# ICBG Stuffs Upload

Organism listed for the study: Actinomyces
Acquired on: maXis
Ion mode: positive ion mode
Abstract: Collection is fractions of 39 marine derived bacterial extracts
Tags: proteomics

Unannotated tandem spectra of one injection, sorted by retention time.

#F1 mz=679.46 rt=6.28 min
m/z	679.46	534.41	585.76	273.15	677.39	667.49	320.92	486.77	506.77	333.89
RA	100	17	14	12	12	10	10	9	9	9

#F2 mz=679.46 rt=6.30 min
m/z	679.46	466.26	661.11	301.87	538.77	603.34	439.73	506.80	107.96	135.00
RA	100	22	21	21	19	18	17	16	16	15

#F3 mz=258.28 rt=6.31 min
m/z	256.30	234.94	161.03	194.92	200.93	218.93	252.96	195.41	113.06	258.30
RA	100	49	39	37	36	36	34	33	32	32

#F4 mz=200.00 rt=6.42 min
m/z	160.97	140.96	174.96	138.95	166.95	122.95	176.98	175.00	120.96	158.98
RA	100	88	86	73	65	60	58	57	56	56

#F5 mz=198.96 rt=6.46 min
m/z	174.97	138.95	139.04	176.98	156.97	144.86	70.23	120.94	175.98	181.02
RA	100	48	26	23	22	21	20	19	18	18

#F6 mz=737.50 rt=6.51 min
m/z	737.50	217.04	508.78	474.78	434.81	563.22	596.73	601.72	439.31	641.03
RA	100	27	24	22	21	21	21	21	18	18

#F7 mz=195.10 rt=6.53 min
m/z	121.03	149.06	174.97	120.95	138.95	156.97	167.08	134.94	55.39	120.92
RA	100	34	33	23	19	18	18	16	14	14

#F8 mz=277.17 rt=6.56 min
m/z	234.95	134.94	203.94	206.81	165.90	92.54	203.38	198.94	116.93	266.13
RA	100	69	52	48	38	37	37	36	35	35

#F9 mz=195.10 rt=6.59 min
m/z	156.96	167.43	180.09	120.96	138.95	174.97	192.09	122.03	134.94
RA	100	61	61	52	48	48	46	35	34

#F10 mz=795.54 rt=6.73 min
m/z	795.54	475.78	365.24	626.72	632.69	610.72	609.73	620.75	636.69	369.13
RA	100	66	52	47	46	44	43	43	43	39

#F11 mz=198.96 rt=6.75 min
m/z	138.95	140.96	176.98	139.95	160.99	194.99	156.96	174.98	154.15	158.97
RA	100	79	74	62	62	51	50	50	48	46

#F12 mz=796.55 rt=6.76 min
m/z	796.55	536.35	235.12	541.26	590.79	556.70	324.16	485.24	792.54	630.22
RA	100	59	52	44	40	38	36	35	32	29

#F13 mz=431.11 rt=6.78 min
m/z	279.06	348.88	106.67	280.07	281.07	280.09	168.04	56.10	207.08	237.07
RA	100	14	14	13	12	12	12	12	12	12

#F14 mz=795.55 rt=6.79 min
m/z	795.56	262.36	335.22	633.69	795.61	243.07	295.10	452.82	611.33	737.49
RA	100	58	55	48	47	46	46	42	41	34

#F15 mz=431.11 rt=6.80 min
m/z	279.06	282.89	251.07	226.94	80.03	181.06	204.91	237.05	179.09	180.95
RA	100	21	21	16	16	15	15	15	14	14

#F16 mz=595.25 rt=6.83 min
m/z	595.25	149.02	509.18	94.78	331.22	212.92	263.13	253.11	235.15	464.18
RA	100	23	22	21	18	17	17	17	16	16

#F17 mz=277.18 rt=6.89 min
m/z	198.94	166.08	194.91	185.92	234.12	164.67	234.95	169.97	213.91	216.93
RA	100	64	64	42	41	40	38	37	36	27

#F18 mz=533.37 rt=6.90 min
m/z	533.37	390.88	258.91	50.01	300.16	338.85	531.29	169.05	335.14	267.98
RA	100	55	52	50	43	42	42	41	41	37

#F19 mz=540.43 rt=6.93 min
m/z	340.32	283.26	341.32	131.84	123.12	411.86	83.15	122.03	200.95	223.14
RA	100	58	44	32	28	28	26	26	26	26

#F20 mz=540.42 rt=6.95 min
m/z	283.26	340.32	341.32	284.26	102.09	283.32	124.12	95.65	386.48	68.22
RA	100	66	35	31	29	22	21	20	19	17

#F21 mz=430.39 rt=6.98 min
m/z	311.30	111.08	312.33	330.27	158.96	353.86	269.13	258.90	284.19	318.20
RA	100	51	45	45	42	39	38	36	35	33

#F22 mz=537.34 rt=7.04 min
m/z	537.33	229.78	292.11	147.08	215.10	535.68	195.06	433.31	304.94	347.28
RA	100	52	48	47	38	38	37	37	36	36

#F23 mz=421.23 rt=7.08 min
m/z	321.14	421.24	146.98	221.05	322.15	174.89	321.85	323.14	220.84	146.95
RA	100	60	50	47	31	31	29	29	27	27

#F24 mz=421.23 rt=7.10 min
m/z	146.98	321.15	259.00	306.86	120.96	221.06	141.09	149.02	203.05	342.84
RA	100	70	39	37	35	35	33	33	33	33

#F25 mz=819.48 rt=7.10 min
m/z	421.23	321.14	147.00	174.14	158.96	320.84	290.87	203.05	322.15	525.87
RA	100	22	13	10	10	9	9	8	8	8

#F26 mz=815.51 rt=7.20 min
m/z	815.52	271.14	541.26	321.62	219.00	575.36	170.09	351.13	490.13	246.10
RA	100	27	25	24	23	23	22	20	20	19

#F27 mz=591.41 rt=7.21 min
m/z	591.41	562.38	282.86	230.93	379.19	501.18	316.20	463.24	349.17	322.88
RA	100	17	16	15	15	15	15	15	14	13

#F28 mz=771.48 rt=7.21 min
m/z	771.49	275.31	413.28	272.16	381.29	319.16	672.44	397.23	431.23	642.17
RA	100	27	25	24	23	22	22	21	21	21

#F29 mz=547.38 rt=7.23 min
m/z	547.38	137.06	240.91	245.11	79.28	356.90	271.11	402.83	264.32	363.28
RA	100	21	21	21	19	18	17	17	17	16

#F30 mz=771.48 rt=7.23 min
m/z	771.48	771.62	226.95	150.03	301.16	482.00	500.87	565.77	116.34	769.58
RA	100	47	45	29	27	25	25	25	24	24

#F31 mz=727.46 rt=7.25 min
m/z	727.46	727.64	509.63	184.10	727.57	643.37	413.27	247.17	257.14	277.18
RA	100	20	16	15	15	15	14	13	13	13

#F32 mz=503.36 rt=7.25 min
m/z	503.36	503.30	256.90	199.08	322.82	168.14	324.86	472.25	300.88	301.15
RA	100	42	22	21	21	21	19	19	19	17

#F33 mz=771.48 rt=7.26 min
m/z	771.49	226.96	158.96	141.07	452.66	134.53	214.18	369.30	386.82	479.17
RA	100	54	35	34	32	32	31	30	30	29

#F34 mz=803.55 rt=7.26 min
m/z	413.26	414.27	415.24	573.77	302.15	321.14	503.30	799.68	604.68	339.18
RA	100	74	45	36	34	30	29	28	28	27

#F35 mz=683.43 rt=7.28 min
m/z	683.43	228.13	179.49	199.10	169.09	183.10	301.13	389.12	649.66	683.54
RA	100	18	14	14	14	14	13	13	13	13

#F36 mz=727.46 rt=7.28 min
m/z	727.46	199.06	125.34	77.56	516.77	482.81	305.14	298.20	227.95	158.98
RA	100	23	21	20	16	16	15	15	14	14

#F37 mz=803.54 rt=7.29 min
m/z	413.27	546.78	414.27	225.96	281.23	414.31	45.73	706.73	301.14	581.73
RA	100	39	37	28	28	28	26	26	24	24

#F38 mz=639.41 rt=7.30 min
m/z	639.41	127.04	97.00	639.50	174.94	279.15	171.07	439.08	637.23	479.65
RA	100	15	14	14	14	14	13	13	12	12

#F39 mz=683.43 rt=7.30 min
m/z	683.43	435.24	418.22	399.25	155.07	679.94	680.13	430.21	523.35	677.09
RA	100	21	20	19	18	18	18	18	18	18

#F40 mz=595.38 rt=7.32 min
m/z	595.38	510.27	509.27	171.06	155.07	199.09	200.10	509.32	347.17	188.07
RA	100	34	30	29	27	22	20	16	14	13

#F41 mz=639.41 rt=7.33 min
m/z	639.41	155.09	303.17	550.03	472.34	315.21	639.50	443.82	158.96	164.60
RA	100	23	21	20	20	19	18	17	17	17

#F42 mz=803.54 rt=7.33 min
m/z	413.27	801.61	593.97	362.90	189.91	414.25	361.26	556.40	158.97	800.60
RA	100	44	39	32	31	31	30	29	29	29

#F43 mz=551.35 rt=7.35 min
m/z	551.36	465.25	199.10	111.04	171.06	127.04	87.10	230.93	141.05	243.12
RA	100	41	24	22	19	17	11	11	10	10

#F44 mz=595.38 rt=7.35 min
m/z	595.38	127.04	509.28	271.21	345.20	557.29	162.94	505.36	288.14	460.84
RA	100	25	24	22	22	21	19	18	18	17

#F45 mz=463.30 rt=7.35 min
m/z	463.30	215.09	183.05	237.10	461.33	227.01	137.13	304.16	266.08	278.14
RA	100	60	48	48	48	45	41	40	38	36

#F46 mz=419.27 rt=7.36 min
m/z	419.27	249.09	158.96	324.88	207.06	240.93	243.16	283.20	205.12	227.04
RA	100	33	31	30	27	27	27	26	25	25

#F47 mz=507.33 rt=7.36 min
m/z	507.33	220.93	121.25	155.06	199.10	283.22	312.42	244.12	101.05	205.16
RA	100	35	29	24	24	24	24	23	22	22

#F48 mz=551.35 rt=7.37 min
m/z	551.35	465.25	113.00	171.06	186.09	303.15	551.04	156.07	215.08	468.23
RA	100	28	15	14	14	14	14	13	13	13

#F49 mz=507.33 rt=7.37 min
m/z	507.33	155.07	112.05	255.68	505.28	262.10	282.91	95.08	243.11	505.32
RA	100	23	16	14	14	14	14	13	13	13

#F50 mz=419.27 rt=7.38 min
m/z	419.28	361.21	127.00	293.16	321.16	282.53	127.06	249.13	297.17	373.32
RA	100	34	34	31	31	27	27	27	26	25

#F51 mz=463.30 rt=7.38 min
m/z	463.30	188.07	378.36	292.19	47.21	458.81	403.28	199.09	463.38	174.94
RA	100	16	14	14	13	12	12	11	11	10

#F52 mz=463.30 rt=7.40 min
m/z	463.30	377.19	171.07	156.07	177.09	199.09	338.17	142.07	111.04	63.82
RA	100	15	14	10	10	10	9	9	8	8

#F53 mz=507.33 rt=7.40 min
m/z	507.33	421.22	237.38	156.08	112.06	378.79	495.86	376.84	399.42	207.13
RA	100	15	14	13	12	12	11	11	11	10

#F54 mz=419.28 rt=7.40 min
m/z	419.27	293.14	294.15	280.78	221.12	290.14	416.30	272.85	70.56	91.36
RA	100	15	10	9	9	9	9	9	8	8

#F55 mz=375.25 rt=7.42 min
m/z	375.24	249.11	121.12	248.13	277.18	244.90	111.04	171.07	128.95	108.00
RA	100	49	38	32	32	30	29	28	27	26

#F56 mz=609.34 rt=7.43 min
m/z	609.34	226.95	606.08	607.42	141.01	285.04	523.32	422.19	200.94	472.34
RA	100	24	23	21	20	19	18	18	16	16

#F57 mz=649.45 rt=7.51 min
m/z	649.46	178.14	171.01	330.90	219.16	456.80	438.29	255.16	380.89	492.80
RA	100	50	43	42	39	39	38	36	36	35

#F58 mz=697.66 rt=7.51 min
m/z	360.32	361.27	694.44	226.95	695.64	288.92	420.84	81.88	158.97	363.15
RA	100	79	45	44	36	33	30	28	28	28

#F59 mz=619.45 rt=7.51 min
m/z	619.44	247.57	584.35	433.31	102.25	158.96	549.19	601.41	583.88	222.90
RA	100	57	52	48	47	45	44	44	43	42

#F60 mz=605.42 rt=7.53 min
m/z	605.42	281.15	160.00	249.13	280.16	466.02	70.86	436.34	112.05	399.20
RA	100	51	46	40	39	39	36	35	35	34

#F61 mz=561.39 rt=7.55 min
m/z	561.40	525.36	242.96	240.91	462.76	224.90	136.78	559.43	288.91	367.91
RA	100	25	22	21	21	20	19	18	18	17

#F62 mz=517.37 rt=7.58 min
m/z	517.38	505.39	325.60	264.13	382.84	517.48	277.11	451.78	483.78	316.80
RA	100	17	16	15	15	14	14	14	14	13

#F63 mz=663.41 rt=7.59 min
m/z	663.43	618.40	85.53	628.45	375.21	158.96	391.30	452.81	439.30	385.23
RA	100	48	45	43	40	39	38	38	37	36

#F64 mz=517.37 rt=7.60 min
m/z	517.37	517.46	377.21	179.15	246.86	329.25	179.05	431.23	293.17	162.94
RA	100	21	20	18	17	17	15	15	14	14

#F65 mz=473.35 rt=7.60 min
m/z	473.34	245.87	232.54	291.11	385.32	473.06	473.44	417.29	265.72	261.49
RA	100	18	14	14	14	14	13	12	10	9

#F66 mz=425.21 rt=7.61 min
m/z	222.91	357.14	243.13	133.08	425.21	288.92	240.92	361.34	222.05	305.18
RA	100	52	51	43	43	42	41	39	33	33

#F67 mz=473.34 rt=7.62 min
m/z	473.34	473.39	231.15	135.03	158.96	375.25	61.10	373.21	473.23	171.43
RA	100	48	24	23	22	22	21	21	21	20

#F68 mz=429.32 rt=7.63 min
m/z	429.31	289.97	150.10	97.07	185.14	264.90	241.11	350.51	144.93	207.25
RA	100	13	12	10	10	10	9	9	8	8

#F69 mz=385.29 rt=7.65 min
m/z	385.29	263.16	154.95	272.81	321.23	324.16	77.84	260.13	209.82	188.77
RA	100	16	13	13	13	13	12	12	10	10

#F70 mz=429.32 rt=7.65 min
m/z	429.32	158.96	364.23	429.22	375.33	90.98	161.02	226.95	251.13	223.91
RA	100	26	17	16	15	15	15	14	14	14

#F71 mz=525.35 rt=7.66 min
m/z	525.35	235.12	525.18	485.37	184.08	324.85	360.63	198.03	298.24	365.19
RA	100	38	35	34	33	32	29	28	28	27

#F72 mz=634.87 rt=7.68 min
m/z	158.96	226.95	226.98	355.28	584.76	608.15	632.34	310.32	104.99	277.13
RA	100	78	53	43	39	36	36	35	32	32

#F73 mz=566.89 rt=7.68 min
m/z	158.96	226.95	158.99	90.98	129.21	468.85	112.99	152.57	565.26	469.34
RA	100	92	66	63	56	56	53	53	53	51

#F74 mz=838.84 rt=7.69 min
m/z	226.95	362.92	585.39	208.86	319.24	124.19	226.69	146.07	215.97	193.08
RA	100	35	24	24	23	20	20	20	19	19

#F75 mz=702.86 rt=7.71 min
m/z	226.95	158.96	699.97	336.86	700.50	506.81	448.12	158.99	335.21	388.35
RA	100	73	49	37	36	33	33	31	29	29

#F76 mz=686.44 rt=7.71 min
m/z	235.13	659.40	374.91	141.12	371.17	301.09	479.86	319.21	665.03	686.57
RA	100	94	92	89	89	83	83	79	77	77

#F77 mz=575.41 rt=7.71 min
m/z	575.41	371.15	354.28	266.17	304.86	479.27	575.37	77.91	235.12	345.17
RA	100	50	34	32	32	32	30	29	29	29

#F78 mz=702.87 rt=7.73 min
m/z	226.95	158.97	644.46	91.82	683.54	365.26	255.10	301.15	336.86	415.28
RA	100	77	37	34	32	32	31	29	29	28

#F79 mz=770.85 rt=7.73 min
m/z	226.95	400.26	113.97	386.17	750.81	405.19	158.96	576.30	301.11	109.39
RA	100	15	15	15	15	14	14	14	14	13

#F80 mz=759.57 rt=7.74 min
m/z	391.28	392.29	394.34	209.91	351.11	158.96	408.85	729.50	756.66	390.07
RA	100	36	25	23	21	21	20	20	20	20

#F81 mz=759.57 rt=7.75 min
m/z	391.28	392.29	383.79	483.76	203.02	158.96	552.29	614.74	227.94	163.80
RA	100	56	29	28	27	26	25	25	25	24

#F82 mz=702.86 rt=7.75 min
m/z	226.95	158.96	227.95	699.48	444.80	264.93	159.96	117.09	657.46	684.54
RA	100	34	23	22	15	15	14	14	13	12

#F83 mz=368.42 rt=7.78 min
m/z	368.43	299.82	84.79	99.05	309.07	107.08	200.42	244.01	352.39	163.02
RA	100	34	33	30	27	23	22	22	21	19

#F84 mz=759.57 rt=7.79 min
m/z	391.28	759.51	461.26	392.28	388.84	150.98	756.65	308.13	434.88	97.40
RA	100	38	32	29	29	28	28	27	27	26

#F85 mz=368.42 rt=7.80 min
m/z	368.42	335.51	354.04	189.04	357.77	93.07	76.67	304.20	182.17	297.95
RA	100	35	35	30	29	29	26	25	24	21

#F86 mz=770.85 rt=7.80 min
m/z	226.95	752.02	530.80	360.81	403.31	52.97	172.98	224.32	229.52	399.93
RA	100	29	26	26	25	24	24	24	24	24

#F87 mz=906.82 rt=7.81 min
m/z	226.95	362.93	158.96	430.91	112.77	632.85	806.41	277.92	503.43	702.74
RA	100	80	55	43	36	31	31	30	29	29

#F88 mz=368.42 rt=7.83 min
m/z	368.43	168.01	154.03	324.32	184.89	295.15	99.04	146.11	234.42	327.14
RA	100	24	22	18	16	16	15	14	13	12

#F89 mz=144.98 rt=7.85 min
m/z	103.96	121.97	123.96	131.96
RA	100	88	46	40

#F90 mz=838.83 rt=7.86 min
m/z	226.95	158.96	51.00	362.93	836.55	135.75	323.17	65.28	311.11	95.45
RA	100	40	28	27	25	23	22	22	20	19

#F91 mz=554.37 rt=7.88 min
m/z	554.37	518.82	133.08	417.19	341.17	390.85	554.45	205.11	209.35	217.12
RA	100	41	40	39	38	38	38	33	33	33

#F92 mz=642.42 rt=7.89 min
m/z	642.43	434.23	245.17	575.87	607.89	613.41	305.15	620.08	200.11	277.18
RA	100	63	58	58	56	56	55	55	52	51

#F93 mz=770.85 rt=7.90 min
m/z	226.95	362.92	158.96	102.44	354.91	141.84	120.99	600.53	399.20	365.85
RA	100	36	33	23	23	22	21	20	20	18

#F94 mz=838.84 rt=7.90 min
m/z	226.95	362.93	158.96	587.48	796.74	515.76	774.41	801.56	493.87	294.93
RA	100	82	44	30	29	29	29	27	26	26

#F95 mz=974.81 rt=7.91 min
m/z	226.95	430.90	294.93	257.13	362.92	283.10	424.53	69.89	643.79	686.66
RA	100	48	46	28	28	27	27	26	26	26

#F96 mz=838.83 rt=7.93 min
m/z	226.95	362.92	158.96	66.76	543.78	509.85	431.91	107.27	430.91	692.56
RA	100	82	31	26	24	24	23	22	22	21

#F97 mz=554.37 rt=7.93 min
m/z	554.38	546.71	135.00	121.07	551.36	273.13	226.95	287.12	506.33	162.94
RA	100	47	40	36	33	31	30	30	30	28

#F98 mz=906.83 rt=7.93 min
m/z	226.95	362.92	158.97	524.80	298.78	419.17	101.21	498.91	430.91	294.93
RA	100	47	33	28	25	24	23	22	20	19

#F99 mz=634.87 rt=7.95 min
m/z	226.95	158.96	280.94	298.90	203.07	396.89	495.28	387.50	404.28	227.00
RA	100	53	22	22	22	22	22	20	19	18

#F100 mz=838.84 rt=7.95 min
m/z	226.95	362.92	430.91	283.12	158.96	106.51	186.92	208.05	363.94	294.93
RA	100	50	30	19	18	18	16	16	16	15
